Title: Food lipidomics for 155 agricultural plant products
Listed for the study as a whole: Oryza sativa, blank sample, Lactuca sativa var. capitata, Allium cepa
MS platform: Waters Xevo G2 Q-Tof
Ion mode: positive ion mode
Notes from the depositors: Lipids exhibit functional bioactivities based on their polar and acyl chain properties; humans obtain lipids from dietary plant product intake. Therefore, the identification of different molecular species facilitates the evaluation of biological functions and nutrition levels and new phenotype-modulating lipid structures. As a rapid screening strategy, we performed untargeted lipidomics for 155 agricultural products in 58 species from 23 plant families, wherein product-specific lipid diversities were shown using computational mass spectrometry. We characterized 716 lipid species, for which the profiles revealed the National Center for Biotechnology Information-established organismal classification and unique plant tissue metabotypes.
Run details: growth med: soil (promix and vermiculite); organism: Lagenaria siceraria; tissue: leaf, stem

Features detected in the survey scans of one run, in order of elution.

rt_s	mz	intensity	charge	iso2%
821	111.0932	3.6e2	-	-
822	169.1303	6.0e2	-	-
823	170.1282	6.8e2	-	-
824	146.9841	7.6e2	-	-
824	188.9576	6.1e2	-	-
824	111.0888	3.3e2	-	-
824	190.9562	6.9e2	-	-
824	688.4903	4.4e2	-	-
825	147.9318	8.4e2	-	-
825	146.9767	6.0e2	-	-
826	128.1065	6.3e2	-	-
826	169.1368	3.4e2	-	-
826	149.9302	1.0e3	-	-
826	155.1118	4.2e2	-	-
827	118.0852	3.8e2	-	-
828	144.9789	1.1e3	-	-
828	169.1269	3.6e2	-	-
829	155.1072	4.4e2	-	-
829	169.1363	3.5e2	-	-
830	146.9806	6.8e2	-	-
830	128.1037	3.8e2	-	-
831	190.9571	6.0e2	-	-
832	169.1319	3.6e2	-	-
832	147.9341	5.9e2	-	-
832	128.1057	4.7e2	-	-
833	188.9578	9.5e2	-	-
833	279.0956	4.0e2	-	-
834	170.1262	4.2e2	-	-
835	170.1293	6.2e2	-	-
837	190.9572	6.8e2	-	-
838	171.1487	8.1e2	-	-
838	111.0950	3.2e2	-	-
838	144.9856	1.3e3	-	-
839	199.1627	3.9e2	-	-
840	170.1291	6.5e2	-	-
840	129.1024	3.3e2	-	-
841	147.9287	7.8e2	-	-
842	146.9795	6.2e2	-	-
842	169.1307	4.2e2	-	-
843	147.9314	1.0e3	-	-
843	170.1266	7.3e2	-	-
844	103.9547	3.8e2	-	-
844	207.1578	3.4e2	-	-
845	128.1062	6.7e2	-	-
845	147.9300	1.2e3	-	-
846	146.9821	5.5e2	-	-
847	190.9622	5.2e2	-	-
847	129.0997	3.3e2	-	-
848	170.1296	9.3e2	-	-
848	149.9310	1.0e3	-	-
849	139.1201	3.3e2	-	-
849	169.1317	4.5e2	-	-
849	688.4963	3.2e2	-	-
850	147.9318	8.5e2	-	-
850	111.0926	3.9e2	-	-
851	188.9579	7.3e2	-	-
851	146.9805	6.0e2	-	-
852	190.9648	5.1e2	-	-
852	190.9525	4.8e2	-	-
853	146.9762	6.6e2	-	-
854	149.0203	3.7e2	-	-
854	155.1217	4.0e2	-	-
854	149.9307	8.6e2	-	-
855	169.1314	4.0e2	-	-
856	129.1025	3.6e2	-	-
856	251.1836	3.5e2	-	-
857	185.1576	4.2e2	-	-
857	149.0255	3.8e2	-	-
857	147.9316	8.9e2	-	-
858	171.1491	6.2e2	-	-
858	171.1419	4.2e2	-	-
859	114.0978	3.3e2	-	-
860	207.1579	3.7e2	-	-
860	146.9766	3.2e2	-	-
861	149.9292	9.9e2	-	-
862	169.1382	3.6e2	-	-
862	147.9251	7.3e2	-	-
862	213.1893	3.2e2	-	-
863	146.9811	3.9e2	-	-
863	171.1494	7.3e2	-	-
863	197.0027	3.4e2	-	-
864	128.1074	4.7e2	-	-
864	157.0815	3.3e2	-	-
864	258.1186	3.1e2	-	-
864	792.5664	4.1e2	-	-
